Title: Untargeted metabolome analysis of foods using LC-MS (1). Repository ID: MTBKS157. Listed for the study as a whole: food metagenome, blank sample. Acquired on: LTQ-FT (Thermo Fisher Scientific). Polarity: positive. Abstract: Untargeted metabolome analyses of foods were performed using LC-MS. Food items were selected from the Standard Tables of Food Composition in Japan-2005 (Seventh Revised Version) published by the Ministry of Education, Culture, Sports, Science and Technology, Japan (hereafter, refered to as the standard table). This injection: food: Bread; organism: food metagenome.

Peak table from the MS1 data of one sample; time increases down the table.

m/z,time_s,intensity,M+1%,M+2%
937.592,5552,2.6e4,55,-
509.344,5571,2.5e4,-,-
508.340,5582,1.0e5,-,-
297.243,5586,6.0e4,15,-
783.575,5588,4.4e4,23,-
705.583,5596,7.1e4,-,-
782.571,5597,1.0e5,-,-
357.300,5597,4.2e4,20,-
541.336,5597,2.5e4,30,-
790.552,5630,3.4e4,-,-
297.242,5637,1.1e5,15,2
279.232,5637,2.7e4,18,-
838.562,5640,5.6e4,-,-
343.284,5658,3.2e4,18,-
839.566,5661,2.5e4,-,-
327.272,5670,2.2e4,-,-
762.530,5674,4.6e4,-,-
456.311,5688,2.7e4,30,-
385.259,5740,1.2e5,18,-
827.515,5740,2.2e4,53,16
796.435,5763,3.2e4,39,9
227.200,5782,5.4e4,6,-
491.337,5786,2.5e4,30,-
996.608,5788,2.8e4,54,20
227.201,5792,6.1e4,12,-
952.582,5803,4.1e4,62,23
710.434,5803,3.0e4,34,-
696.418,5805,1.1e5,31,5
661.381,5805,3.3e4,35,7
701.374,5807,5.2e4,35,8
403.233,5813,3.0e4,22,-
908.555,5821,4.5e4,57,19
864.528,5834,4.6e4,-,-
482.325,5834,4.0e4,-,-
327.272,5836,4.5e4,16,5
865.533,5840,2.3e4,-,-
561.364,5844,3.5e4,30,5
610.417,5846,2.9e4,33,8
601.357,5848,4.7e4,30,5
596.402,5850,7.4e4,27,5
820.502,5852,3.6e4,52,16
690.565,5857,2.8e4,-,-
506.255,5859,5.6e4,30,5
573.297,5859,4.2e4,36,7
489.228,5861,5.2e4,33,-
520.270,5863,1.1e5,27,4
776.475,5865,2.8e4,-,-
741.502,5868,7.5e4,39,7
657.444,5870,9.0e4,32,-
671.460,5872,3.7e4,35,8
622.381,5873,4.2e4,34,7
324.294,5884,2.3e4,22,-
846.597,5944,5.2e4,47,12
627.337,5951,2.9e4,-,-
1100.692,5953,3.6e4,50,18
587.344,5956,3.8e4,26,-
636.397,5956,2.3e4,30,-
355.285,5960,4.4e4,19,-
649.560,5962,4.7e4,39,8
527.320,5967,2.9e4,-,-
474.380,5967,2.5e4,25,-
536.380,5973,3.2e4,27,-
522.365,5975,8.2e4,25,3
487.327,5975,3.3e4,24,-
973.613,5989,3.8e4,59,17
639.539,5989,2.3e4,43,-
467.328,5996,2.4e4,26,-
1078.657,6000,6.6e4,66,19
601.371,6000,4.6e4,-,-
1083.612,6000,3.8e4,63,20
1028.662,6000,3.5e4,-,-
413.290,6000,3.3e4,22,-
569.274,6000,2.7e4,28,-
825.594,6000,2.6e4,50,12
553.299,6002,8.9e4,25,-
615.387,6002,3.7e4,29,-
531.317,6005,3.5e4,-,-
1064.610,6009,3.8e4,55,21
654.434,6013,1.2e5,37,6
775.538,6013,7.1e4,44,13
671.461,6013,4.5e4,25,-
755.519,6013,3.8e4,44,17
613.484,6013,2.6e4,86,-
690.538,6013,2.3e4,-,-
838.562,6014,2.5e4,-,-
536.380,6016,9.1e4,28,-
1198.915,6016,6.4e4,-,-
1015.679,6016,2.5e4,-,-
991.625,6018,5.0e4,51,15
543.294,6018,3.8e4,30,-
439.285,6018,3.7e4,27,-
575.392,6018,2.5e4,34,-
991.581,6018,2.5e4,-,-
1022.658,6018,2.2e4,60,-
496.315,6020,2.6e4,-,-
994.686,6020,2.3e4,-,-
574.319,6021,9.8e4,23,-
744.556,6021,9.0e4,47,-
732.556,6021,8.6e4,-,-
690.524,6021,3.4e4,-,-
613.803,6021,3.2e4,-,-
758.573,6021,3.1e4,45,20
355.285,6021,3.1e4,25,-
614.737,6021,2.9e4,-,-
612.644,6021,2.6e4,-,-
789.167,6021,2.4e4,-,-
689.561,6023,9.5e4,36,-
1045.797,6023,6.3e4,80,28
961.848,6023,6.0e4,77,26
806.573,6023,5.2e4,55,26
678.509,6023,4.3e4,31,-
562.950,6023,2.9e4,-,-
964.820,6023,2.9e4,-,-
1015.866,6023,2.9e4,80,26
704.524,6023,2.7e4,40,-
886.588,6023,2.6e4,37,-
677.018,6023,2.3e4,43,-
520.341,6024,7.3e4,26,-
733.510,6024,4.3e4,59,-
663.540,6024,3.7e4,45,-
751.520,6024,3.4e4,44,-
843.093,6024,3.4e4,-,-
840.618,6024,3.3e4,44,21
750.201,6024,2.5e4,-,-
750.567,6024,2.4e4,-,-
692.525,6024,2.4e4,48,-
733.559,6026,3.5e4,22,-
691.577,6026,3.0e4,49,-
854.597,6026,2.7e4,-,-
690.508,6026,2.6e4,-,-
613.785,6026,2.4e4,-,-
730.540,6026,2.3e4,61,-
518.323,6028,3.9e4,20,-
1251.894,6028,2.3e4,85,-
441.300,6030,9.8e4,24,-
1199.919,6032,4.1e4,-,-
613.821,6035,2.3e4,-,-
484.310,6037,4.7e4,23,-
1064.610,6037,3.1e4,44,-
690.535,6037,2.3e4,-,-
1026.596,6039,3.8e4,47,-
1083.612,6041,1.1e5,55,15
615.387,6041,9.0e4,39,6
569.273,6041,4.4e4,29,-
1099.588,6041,3.1e4,61,-
690.552,6041,2.5e4,-,-
1233.891,6041,2.2e4,77,29
662.413,6041,2.2e4,29,-
307.263,6045,4.6e4,22,-
613.520,6047,3.3e4,54,-
405.321,6047,2.4e4,35,-
387.311,6048,3.5e4,23,-
380.316,6050,5.0e4,21,-
427.304,6050,4.8e4,25,-
548.380,6050,4.1e4,38,-
520.341,6050,3.8e4,25,-
405.322,6052,2.7e4,31,-
613.839,6052,2.5e4,-,-
948.618,6054,1.1e5,47,15
431.301,6054,6.7e4,20,-
878.624,6054,6.2e4,43,14
415.342,6054,2.3e4,17,-
993.660,6063,7.2e4,-,-
997.611,6065,4.5e4,53,14
780.367,6065,3.0e4,35,-
791.533,6067,2.3e4,46,-
690.545,6069,2.3e4,-,-
993.680,6071,4.3e4,-,-
955.604,6073,3.4e4,57,-
995.595,6073,2.8e4,62,-
824.466,6074,4.1e4,40,15
724.450,6074,3.9e4,39,-
729.405,6074,2.4e4,36,-
948.619,6076,5.9e4,50,19
453.283,6083,9.8e4,24,-
633.511,6083,4.6e4,36,-
770.572,6083,3.4e4,42,-
613.819,6083,2.6e4,-,-
448.328,6085,1.0e5,21,-
813.575,6085,5.1e4,39,16
520.341,6085,3.9e4,-,-
690.565,6085,3.1e4,-,-
899.554,6085,3.0e4,49,-
962.241,6085,2.7e4,-,-
562.070,6085,2.7e4,-,-
914.521,6085,2.6e4,76,34
413.274,6085,2.5e4,31,-
519.210,6085,2.3e4,-,-
760.615,6087,5.7e4,44,-
1055.875,6087,3.9e4,76,31
501.354,6087,3.5e4,27,-
517.716,6087,2.7e4,-,-
967.414,6087,2.4e4,-,-
1137.863,6087,2.3e4,78,35
993.659,6089,8.0e4,29,7
428.317,6089,5.1e4,37,-
926.637,6089,2.8e4,-,-
690.543,6089,2.7e4,-,-
785.544,6089,2.5e4,47,-
948.619,6098,3.3e4,48,14
488.395,6100,5.7e4,31,-
457.353,6100,4.0e4,27,-
336.326,6102,2.5e4,24,-
481.293,6106,4.4e4,29,-
973.633,6106,3.0e4,50,-
476.338,6106,2.7e4,28,-
504.369,6106,2.4e4,30,-
613.484,6107,6.5e4,41,9
439.285,6107,2.5e4,-,-
394.332,6111,5.6e4,29,-
738.466,6115,5.4e4,41,9
689.413,6115,4.7e4,36,-
777.477,6115,2.2e4,32,-
729.405,6117,1.1e5,31,6
973.612,6117,2.8e4,43,-
1202.761,6117,2.6e4,76,-
323.258,6119,4.0e4,22,-
300.290,6120,3.6e4,18,-
992.657,6122,5.3e4,52,16
975.628,6124,3.5e4,-,-
937.847,6126,7.9e4,58,-
750.429,6126,4.6e4,46,-
698.522,6126,2.3e4,-,-
439.285,6127,5.1e4,25,-
613.824,6127,2.3e4,-,-
988.625,6131,5.2e4,58,-
560.453,6131,2.3e4,34,-
624.434,6133,4.1e4,29,-
629.389,6133,2.2e4,38,-
459.311,6135,6.2e4,29,-
490.354,6135,5.4e4,32,-
690.568,6135,3.2e4,25,-
476.338,6135,3.0e4,25,-
613.844,6135,2.8e4,-,-
639.558,6135,2.7e4,38,-
1015.865,6138,4.0e4,63,27
690.553,6140,3.4e4,-,-
613.825,6140,3.2e4,-,-
655.368,6142,1.2e5,30,7
666.605,6142,1.1e5,36,6
643.589,6142,6.9e4,45,11
664.429,6142,5.9e4,22,-
1250.155,6142,4.9e4,95,47
703.440,6142,3.3e4,40,-
810.721,6142,3.0e4,57,-
613.833,6142,2.8e4,-,-
951.846,6142,2.8e4,-,-
812.737,6142,2.7e4,59,-
267.268,6142,2.3e4,-,-
653.573,6144,4.4e4,48,-
836.737,6144,3.1e4,64,-
848.613,6145,3.0e4,42,-
972.628,6151,1.1e5,48,16
963.863,6151,6.3e4,73,31
651.575,6153,7.1e4,42,-
613.484,6153,5.5e4,-,-
977.585,6153,4.3e4,57,-
696.543,6156,3.0e4,51,-
563.266,6158,6.7e4,37,-
975.569,6160,3.6e4,61,-
953.588,6160,3.2e4,55,-
984.630,6160,2.3e4,61,-
775.538,6162,7.3e4,43,10
986.645,6162,3.3e4,49,-
861.426,6162,3.2e4,42,-
822.415,6162,3.1e4,43,-
813.354,6162,2.9e4,34,-
682.527,6162,2.7e4,-,-
352.321,6162,2.3e4,27,-
614.487,6162,2.3e4,-,-
638.592,6164,6.4e4,37,-
690.566,6167,2.9e4,-,-
613.841,6167,2.7e4,-,-
997.796,6169,9.5e4,58,18
1251.140,6169,3.5e4,56,-
631.495,6169,3.4e4,40,-
972.866,6171,9.7e4,61,22
685.509,6171,8.1e4,32,-
643.570,6171,5.3e4,38,-
703.519,6171,4.0e4,61,-
313.274,6171,2.8e4,-,-
793.549,6171,2.5e4,-,-
1310.085,6171,2.3e4,87,56
629.389,6174,8.4e4,33,-
638.449,6174,7.0e4,30,-
655.368,6174,6.9e4,35,8
589.396,6174,6.8e4,-,-
615.375,6174,4.4e4,32,-
1250.138,6174,3.8e4,-,-
664.428,6176,9.1e4,27,9
703.440,6176,3.4e4,39,-
613.825,6176,2.9e4,-,-
544.401,6178,1.2e5,32,5
530.385,6178,4.5e4,37,-
443.316,6179,1.1e5,27,-
1054.686,6179,9.2e4,53,18
597.305,6179,6.4e4,30,-
559.349,6179,5.9e4,29,-
488.374,6179,3.6e4,41,-
527.386,6179,3.1e4,31,-
604.407,6181,8.6e4,26,-
441.322,6181,4.2e4,20,-
690.445,6181,3.6e4,34,-
643.418,6183,9.4e4,34,-
590.375,6183,4.3e4,28,-
1076.668,6185,3.2e4,53,-
638.501,6189,3.0e4,45,-
842.602,6191,4.8e4,43,13
606.350,6193,4.4e4,29,-
620.366,6193,3.7e4,32,-
611.305,6193,2.5e4,35,-
828.586,6195,9.6e4,47,9
833.542,6195,5.3e4,43,9
838.753,6195,3.2e4,-,-
966.641,6195,3.0e4,48,29
1049.829,6198,3.2e4,80,28
850.753,6202,2.7e4,55,-
698.522,6204,1.1e5,32,6
515.359,6204,4.0e4,29,-
703.478,6204,3.8e4,37,-
824.737,6204,2.9e4,-,-
826.754,6204,2.2e4,-,-
694.527,6206,3.2e4,33,-
603.423,6208,3.8e4,-,-
1043.668,6210,4.3e4,56,19
840.587,6216,2.4e4,42,-
1054.686,6217,5.6e4,50,20
559.349,6220,1.1e5,25,3
643.418,6220,9.6e4,27,-
604.407,6220,4.7e4,30,9
597.305,6220,3.5e4,29,-
1148.738,6220,2.6e4,72,24
1155.650,6220,2.3e4,58,-
808.399,6222,4.1e4,33,9
822.415,6222,3.5e4,34,-
1008.606,6226,4.7e4,57,33
1013.563,6226,2.6e4,48,34
1022.622,6226,2.5e4,61,44
826.571,6228,2.7e4,-,-
603.423,6239,6.0e4,30,-
515.359,6239,4.6e4,29,-
578.428,6239,2.2e4,28,-
457.332,6241,4.0e4,29,-
667.571,6241,3.8e4,45,-
558.417,6241,2.5e4,33,-
488.374,6243,4.5e4,32,-
472.343,6247,3.8e4,29,-
833.541,6249,1.1e5,38,8
842.602,6249,8.7e4,47,11
687.482,6249,6.1e4,36,-
697.546,6249,5.1e4,-,-
811.559,6249,3.2e4,47,-
828.586,6251,1.0e5,42,9
682.527,6253,8.1e4,34,8
753.608,6253,7.0e4,42,10
441.322,6253,5.9e4,20,-
934.687,6253,3.5e4,46,20
485.385,6261,5.9e4,25,-
530.443,6261,5.7e4,32,-
502.412,6261,2.5e4,21,-
1002.677,6262,5.8e4,-,-
1058.703,6266,6.1e4,56,17
759.543,6268,9.9e4,42,10
1003.681,6270,3.4e4,32,-
995.574,6272,3.6e4,57,21
615.480,6272,3.1e4,-,-
939.610,6274,5.8e4,52,13
974.594,6276,3.1e4,52,-
423.290,6280,5.3e4,28,-
556.401,6282,3.9e4,42,-
481.314,6286,1.1e5,20,-
1065.895,6286,6.6e4,71,25
476.359,6286,6.4e4,30,-
948.703,6286,3.8e4,53,16
490.375,6286,3.6e4,19,-
529.386,6286,2.5e4,30,-
788.646,6287,2.2e4,61,-
516.390,6291,3.0e4,23,-
833.542,6295,8.3e4,42,11
613.484,6297,1.1e5,-,-
594.565,6297,9.5e4,-,-
881.599,6297,8.1e4,43,14
698.558,6297,7.2e4,36,6
694.527,6297,4.1e4,37,-
441.300,6297,2.7e4,-,-
808.627,6297,2.6e4,-,-
978.588,6297,2.5e4,-,-
823.556,6299,5.3e4,-,-
535.838,6307,3.2e4,-,-
325.937,6307,2.5e4,15,40
